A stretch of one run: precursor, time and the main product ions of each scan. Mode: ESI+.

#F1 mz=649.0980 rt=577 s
123.042   1
181.082   1
197.077   1
237.109   1
631.406   3
631.654   4
631.907   2
632.157   1
647.521   1
649.097   100

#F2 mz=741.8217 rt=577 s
137.057   1
200.950   1
693.123   1
693.466   1
722.959   1
723.212   1
723.462   1
724.980   1
739.471   1
741.822   100

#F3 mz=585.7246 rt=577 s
123.041   5
137.056   3
179.067   2
181.083   3
237.107   2
295.148   2
583.385   4
583.875   7
584.126   7
585.724   100

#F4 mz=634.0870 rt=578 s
123.042   2
226.948   2
329.155   2
631.405   20
631.523   1
631.656   28
631.906   25
632.157   11
632.409   5
634.087   100

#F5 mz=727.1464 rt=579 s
711.950   1
712.207   2
712.459   1
723.468   2
723.712   2
723.965   1
724.977   3
725.234   5
725.481   4
727.146   100

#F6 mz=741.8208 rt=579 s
123.042   1
181.084   1
200.953   1
336.924   1
722.959   1
723.210   2
723.465   2
725.483   1
738.800   1
741.821   100

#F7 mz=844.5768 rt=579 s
818.226   1
818.560   1
819.534   3
819.870   5
820.204   4
820.537   2
820.871   1
844.576   100

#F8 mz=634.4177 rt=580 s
158.962   1
620.397   2
620.645   2
631.403   13
631.652   16
631.904   14
632.154   7
632.402   3
632.653   2
634.417   100

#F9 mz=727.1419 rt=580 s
711.952   1
712.199   2
712.451   1
723.462   1
723.708   2
723.961   1
724.972   3
725.225   4
725.476   4
727.142   100

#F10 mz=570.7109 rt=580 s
123.041   3
137.056   2
181.082   1
195.098   1
197.077   2
200.949   3
237.106   1
255.113   2
309.159   1
570.711   100

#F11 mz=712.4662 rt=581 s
123.040   1
137.056   1
181.080   1
195.093   1
200.951   1
701.196   1
709.445   1
710.718   1
710.965   1
712.465   100

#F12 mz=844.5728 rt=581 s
790.179   1
790.516   1
790.845   1
818.223   1
819.529   5
819.864   8
820.201   4
820.534   3
820.867   1
844.571   100

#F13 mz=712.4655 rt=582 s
123.040   1
197.076   1
209.074   1
678.930   1
697.451   1
700.948   1
701.194   1
709.452   1
710.466   1
712.466   100

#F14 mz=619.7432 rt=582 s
123.041   1
393.966   2
415.969   1
455.984   2
475.986   2
477.984   4
540.000   9
558.012   3
616.387   1
619.742   100

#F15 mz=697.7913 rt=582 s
123.040   1
226.949   1
677.448   1
677.697   1
678.443   1
678.928   2
679.180   3
679.434   2
679.680   1
697.791   100

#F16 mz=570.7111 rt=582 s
123.040   6
137.055   3
165.049   2
181.081   5
195.097   5
197.076   3
209.077   3
237.105   3
255.116   3
570.710   100

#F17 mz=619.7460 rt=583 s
393.965   2
415.969   2
455.986   2
475.991   2
477.987   5
540.003   9
558.012   3
616.641   2
616.888   1
619.746   100

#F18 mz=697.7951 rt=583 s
137.056   1
226.949   1
677.459   1
677.700   1
677.950   1
678.934   3
679.184   4
679.438   3
679.687   2
697.794   100

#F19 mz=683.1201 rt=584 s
666.698   2
667.931   3
668.179   3
668.427   3
668.682   2
679.436   5
679.687   4
679.938   3
680.437   2
683.119   100

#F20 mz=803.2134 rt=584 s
760.831   2
761.165   2
776.845   3
799.517   8
799.849   14
800.182   10
800.524   6
800.853   3
801.501   1
803.215   100

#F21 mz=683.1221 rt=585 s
666.699   1
666.947   1
667.930   2
668.182   4
668.428   4
668.683   2
679.436   3
679.688   4
679.942   2
683.122   100

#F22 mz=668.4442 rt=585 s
123.042   1
137.056   1
181.084   1
656.918   1
657.174   1
665.431   1
666.196   2
666.446   15
666.698   17
668.444   100

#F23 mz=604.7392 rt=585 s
123.041   1
137.057   1
197.079   1
200.952   3
529.450   1
543.476   1
587.379   1
587.883   1
601.480   2
604.738   100

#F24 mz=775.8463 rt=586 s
123.041   1
200.949   1
697.465   1
697.794   1
727.148   1
727.481   1
759.984   1
772.521   1
773.514   1
775.845   100

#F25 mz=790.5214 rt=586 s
117.090   1
438.285   1
467.305   1
746.159   2
746.492   2
746.830   2
786.842   1
787.160   1
787.502   2
790.521   100

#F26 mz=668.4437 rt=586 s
123.040   1
181.082   1
197.079   1
200.951   1
226.951   1
656.919   1
657.173   1
666.445   6
666.697   9
668.444   100

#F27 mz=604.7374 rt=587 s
123.042   1
181.081   1
197.077   1
200.951   3
543.435   1
543.476   1
587.380   1
601.483   1
602.518   1
604.737   100

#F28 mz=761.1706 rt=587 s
226.951   1
747.251   1
747.493   1
758.002   1
758.253   2
758.502   2
758.747   1
759.005   1
759.487   2
761.170   100

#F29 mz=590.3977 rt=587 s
123.041   2
252.874   1
587.378   5
587.496   6
587.547   33
587.630   7
587.880   4
588.134   2
588.551   17
590.397   100

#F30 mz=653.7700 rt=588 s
123.041   2
181.081   1
193.082   1
209.076   1
237.109   1
634.913   3
635.159   4
635.413   2
635.664   1
653.769   100

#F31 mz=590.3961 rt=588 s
123.041   1
252.875   1
529.456   1
587.381   3
587.545   26
587.628   3
587.881   3
588.135   1
588.549   10
590.395   100

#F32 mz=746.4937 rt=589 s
123.041   1
181.083   1
200.951   2
336.926   1
698.131   1
713.975   1
726.467   1
726.712   1
726.963   1
746.493   100

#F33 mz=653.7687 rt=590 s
123.040   1
634.910   3
635.159   3
635.413   3
635.663   1
635.913   1
653.768   100

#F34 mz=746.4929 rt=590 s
123.041   1
200.951   1
226.950   1
715.706   1
726.461   1
726.716   2
726.963   1
727.213   1
727.474   1
746.493   100

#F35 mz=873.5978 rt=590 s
824.541   1
851.915   1
852.253   1
853.559   2
853.890   3
854.230   2
854.560   1
870.225   1
870.548   1
873.597   100

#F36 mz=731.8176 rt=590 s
683.131   1
713.972   1
714.227   1
714.478   1
715.459   1
715.707   2
715.959   1
716.209   1
716.454   1
731.818   100

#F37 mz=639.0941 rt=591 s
123.042   1
623.902   1
624.151   4
624.405   2
624.654   1
635.412   3
635.662   7
635.912   3
636.166   1
639.093   100

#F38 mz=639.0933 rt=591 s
123.041   1
623.903   2
624.155   2
624.402   3
624.657   2
635.411   2
635.662   5
635.912   2
636.158   2
639.093   100

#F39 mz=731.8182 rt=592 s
713.972   1
714.223   1
714.723   1
715.453   1
715.708   2
715.957   2
716.213   1
716.467   1
728.477   1
731.817   100

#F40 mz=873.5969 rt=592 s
824.537   1
824.873   1
825.212   1
852.247   1
853.560   1
853.893   2
854.225   1
854.558   1
870.549   1
873.596   100

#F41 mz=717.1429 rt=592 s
668.442   1
704.450   1
704.702   2
713.971   4
714.225   6
714.475   5
714.727   3
714.980   1
715.458   5
717.141   100

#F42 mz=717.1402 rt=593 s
704.446   1
704.702   1
704.951   1
713.972   3
714.223   6
714.474   5
714.725   3
714.973   1
715.458   5
717.140   100

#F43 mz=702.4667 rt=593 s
123.040   2
226.949   2
654.101   1
682.437   2
682.691   3
682.940   2
683.192   1
698.980   2
699.484   1
702.465   100

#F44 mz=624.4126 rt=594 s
393.970   2
475.989   2
477.987   4
540.003   11
558.014   3
622.024   100
624.414   68

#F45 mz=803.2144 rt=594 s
746.156   3
746.490   3
746.831   2
760.830   1
780.179   5
780.514   6
780.847   4
781.186   3
799.844   2
803.213   100

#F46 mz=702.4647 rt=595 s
226.949   1
682.438   2
682.689   3
682.937   3
683.189   1
683.447   1
698.980   2
699.482   2
699.972   1
702.464   100

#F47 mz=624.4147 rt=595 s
393.968   3
455.982   2
475.992   3
477.985   4
539.999   9
558.013   3
622.023   89
624.414   100

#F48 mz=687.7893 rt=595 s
123.041   2
639.093   2
639.425   2
668.442   2
671.433   3
671.679   3
671.929   3
672.185   2
685.428   2
687.789   100

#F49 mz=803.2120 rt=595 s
731.814   1
746.492   2
780.180   13
780.512   15
780.846   12
781.181   6
781.512   2
799.506   1
799.847   1
803.213   100

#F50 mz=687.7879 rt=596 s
123.041   1
638.755   1
639.090   1
671.427   3
671.680   4
671.932   3
672.184   1
685.430   1
685.566   1
687.788   100

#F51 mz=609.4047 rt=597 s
123.040   3
137.056   1
181.079   1
195.098   1
197.077   1
200.950   6
237.106   1
307.151   1
591.131   1
609.405   100

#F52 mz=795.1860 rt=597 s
380.242   1
409.264   1
438.281   2
467.301   2
496.322   1
525.346   1
554.365   1
751.160   1
751.496   1
795.187   100

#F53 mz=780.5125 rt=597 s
123.041   1
200.951   1
702.125   1
731.483   1
731.814   2
732.145   1
760.833   1
763.739   1
777.517   1
780.511   100

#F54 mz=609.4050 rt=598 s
123.039   1
137.055   1
181.081   1
197.079   1
200.949   3
237.107   1
590.884   1
591.127   1
607.905   2
609.404   100

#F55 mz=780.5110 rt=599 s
123.041   1
200.950   1
731.477   1
731.815   1
761.498   1
763.235   1
763.483   1
777.165   1
777.522   1
780.511   100

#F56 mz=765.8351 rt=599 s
226.949   1
716.799   1
717.141   2
717.469   1
746.155   1
762.983   1
763.232   2
763.484   2
763.734   1
765.835   100

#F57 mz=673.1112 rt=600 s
123.040   1
200.950   1
638.656   1
660.420   1
660.671   2
660.923   2
661.174   1
671.427   10
671.552   1
673.111   100

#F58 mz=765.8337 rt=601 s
226.948   1
717.139   1
721.475   1
730.215   1
730.473   1
762.251   1
762.488   1
763.236   1
763.485   2
765.834   100

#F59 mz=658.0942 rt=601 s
638.403   3
638.652   4
638.903   2
639.149   2
655.424   5
655.675   6
655.927   6
656.178   3
656.416   2
658.094   100

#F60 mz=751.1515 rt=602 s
735.971   1
736.475   1
747.488   1
748.465   1
751.151   100

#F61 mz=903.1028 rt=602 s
843.539   1
843.872   2
844.207   2
858.549   1
858.882   1
859.208   1
900.598   2
900.929   1
901.591   4
903.103   100

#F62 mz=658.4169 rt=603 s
638.390   2
638.640   2
638.891   3
655.414   2
655.662   4
655.916   3
656.165   2
656.401   1
656.894   1
658.416   100

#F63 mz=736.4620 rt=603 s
226.941   1
687.435   1
687.765   1
688.097   1
716.795   1
718.937   1
719.190   1
719.436   1
719.688   1
736.462   100

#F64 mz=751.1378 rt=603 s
719.189   1
719.432   1
730.446   1
730.696   1
736.464   1
748.218   1
751.137   100

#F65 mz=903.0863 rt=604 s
843.521   2
843.856   3
844.196   2
844.528   1
900.246   1
900.578   2
900.917   1
901.253   1
901.582   3
903.087   100

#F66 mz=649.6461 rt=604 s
123.037   9
197.067   5
395.235   8
409.251   7
424.255   8
438.264   6
447.272   7
482.292   5
629.067   6
649.645   100

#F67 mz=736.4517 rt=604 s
226.939   1
718.924   1
719.179   1
719.425   1
719.677   1
736.451   100

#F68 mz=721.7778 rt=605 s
673.082   1
703.183   2
708.171   1
708.424   1
718.927   4
719.176   6
719.427   6
719.680   4
719.927   2
721.777   100

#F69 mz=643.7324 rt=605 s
123.036   1
137.050   1
200.940   1
627.375   3
627.627   4
627.874   4
628.126   1
641.401   1
641.892   1
643.732   100

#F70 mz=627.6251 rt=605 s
123.035   9
137.050   6
253.089   5
609.369   7
609.710   8
624.049   5
624.382   9
624.721   12
625.049   4
627.624   100

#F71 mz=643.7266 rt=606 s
123.033   1
193.070   1
197.065   1
200.938   1
255.102   1
627.368   2
627.618   3
627.869   2
641.889   1
643.725   100

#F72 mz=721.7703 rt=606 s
703.177   1
703.422   1
707.910   1
708.169   1
718.918   2
719.169   4
719.419   3
719.670   2
719.921   1
721.770   100

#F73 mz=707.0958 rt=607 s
658.402   1
658.736   1
691.922   1
692.424   1
703.427   3
703.674   3
703.922   2
704.161   1
704.419   1
707.095   100

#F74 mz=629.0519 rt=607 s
123.033   1
181.069   1
329.138   1
609.372   1
616.357   2
616.613   1
616.866   1
627.368   20
627.490   2
629.051   100

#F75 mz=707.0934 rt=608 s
686.400   1
686.652   1
692.168   1
692.419   1
703.423   2
703.673   2
703.920   2
704.165   1
704.411   1
707.093   100

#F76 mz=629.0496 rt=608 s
123.032   1
181.072   1
195.086   1
329.133   1
571.464   1
616.361   1
627.110   1
627.367   9
627.483   1
629.049   100

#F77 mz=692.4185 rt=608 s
123.032   1
226.935   1
643.724   2
644.062   1
673.081   1
674.894   2
675.141   4
675.395   3
675.647   2
692.418   100

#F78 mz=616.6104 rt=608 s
123.033   7
195.087   7
329.133   11
409.233   8
438.257   7
447.263   7
539.965   14
613.471   9
614.481   8
616.611   100

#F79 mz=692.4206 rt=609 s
123.034   1
226.935   1
643.722   1
644.060   1
674.897   2
675.145   3
675.395   3
675.649   1
675.899   1
692.420   100

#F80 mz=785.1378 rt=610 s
123.033   1
706.759   1
707.096   1
736.111   2
736.443   2
736.777   2
765.792   1
766.696   1
783.466   2
785.138   100

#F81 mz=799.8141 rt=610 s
123.034   1
237.095   1
721.430   1
721.770   1
751.115   1
755.451   1
755.791   1
756.122   1
796.468   1
799.813   100

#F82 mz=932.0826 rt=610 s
226.937   1
877.857   1
878.185   1
907.209   1
907.542   1
929.572   2
929.902   3
930.237   2
930.573   6
932.083   100

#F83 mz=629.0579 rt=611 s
627.372   2
627.494   1
629.058   100

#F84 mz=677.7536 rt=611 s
200.940   2
663.896   3
664.147   4
664.399   3
674.902   18
675.152   21
675.402   21
675.653   11
675.904   5
677.753   100

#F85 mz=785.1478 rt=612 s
123.034   1
706.768   1
707.102   1
707.440   1
736.113   1
736.452   1
741.122   1
766.705   1
783.477   1
785.147   100

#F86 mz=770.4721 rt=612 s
226.938   1
721.440   1
721.775   1
722.116   1
755.696   1
755.949   1
766.957   1
767.206   1
767.454   1
770.472   100

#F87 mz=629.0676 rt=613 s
627.386   1
627.503   1
629.067   100

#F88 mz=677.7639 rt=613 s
200.943   1
663.906   2
664.156   3
664.409   2
674.913   7
675.163   11
675.414   9
675.664   6
675.915   2
677.764   100

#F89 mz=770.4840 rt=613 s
226.942   1
721.786   1
722.117   1
733.696   1
750.723   1
755.468   1
755.960   1
766.972   1
767.466   1
770.484   100

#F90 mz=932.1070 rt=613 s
877.550   1
877.876   1
878.218   1
929.595   2
929.923   3
930.260   2
930.596   3
932.107   100

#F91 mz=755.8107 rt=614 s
706.775   1
707.116   1
707.449   2
707.776   1
736.127   1
736.460   1
755.810   100

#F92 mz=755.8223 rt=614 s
706.793   1
707.125   1
707.461   1
753.486   1
755.822   100

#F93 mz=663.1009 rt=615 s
123.039   1
226.944   1
642.657   1
643.415   3
643.755   1
659.917   2
660.159   3
660.413   1
660.661   1
663.100   100

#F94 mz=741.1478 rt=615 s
692.116   2
692.450   2
692.784   2
721.464   1
722.455   2
722.705   3
722.953   2
723.204   1
739.476   3
741.146   100

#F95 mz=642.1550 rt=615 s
123.038   5
137.054   4
195.095   2
197.072   3
211.090   2
237.104   2
638.898   3
639.386   3
640.423   4
642.154   100

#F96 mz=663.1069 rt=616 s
123.040   1
197.077   1
631.154   1
642.412   1
642.658   1
642.916   1
659.922   1
660.167   1
660.412   1
663.106   100

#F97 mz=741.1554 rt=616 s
692.119   1
692.458   1
692.790   1
693.129   1
722.464   1
722.709   2
722.963   2
723.213   1
739.488   2
741.154   100

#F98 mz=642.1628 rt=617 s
123.039   5
137.055   5
193.080   3
197.076   4
200.948   4
237.103   3
409.262   3
438.283   4
640.417   4
642.161   100

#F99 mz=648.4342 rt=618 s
329.153   1
628.755   3
629.088   2
630.910   2
631.158   4
631.408   3
631.664   1
644.927   2
645.180   1
648.434   100

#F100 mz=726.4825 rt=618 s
677.783   1
711.459   1
711.709   2
711.958   2
712.210   1
722.714   2
722.963   4
723.216   2
723.467   1
726.482   100

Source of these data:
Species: Mus musculus
Mass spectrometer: maXis
Study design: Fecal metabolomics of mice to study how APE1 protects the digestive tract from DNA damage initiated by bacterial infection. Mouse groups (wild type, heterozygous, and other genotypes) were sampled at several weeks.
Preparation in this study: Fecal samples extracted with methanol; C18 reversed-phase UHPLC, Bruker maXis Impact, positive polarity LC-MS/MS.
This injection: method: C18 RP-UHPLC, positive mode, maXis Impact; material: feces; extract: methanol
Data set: SEED Mouse Fecal
MassIVE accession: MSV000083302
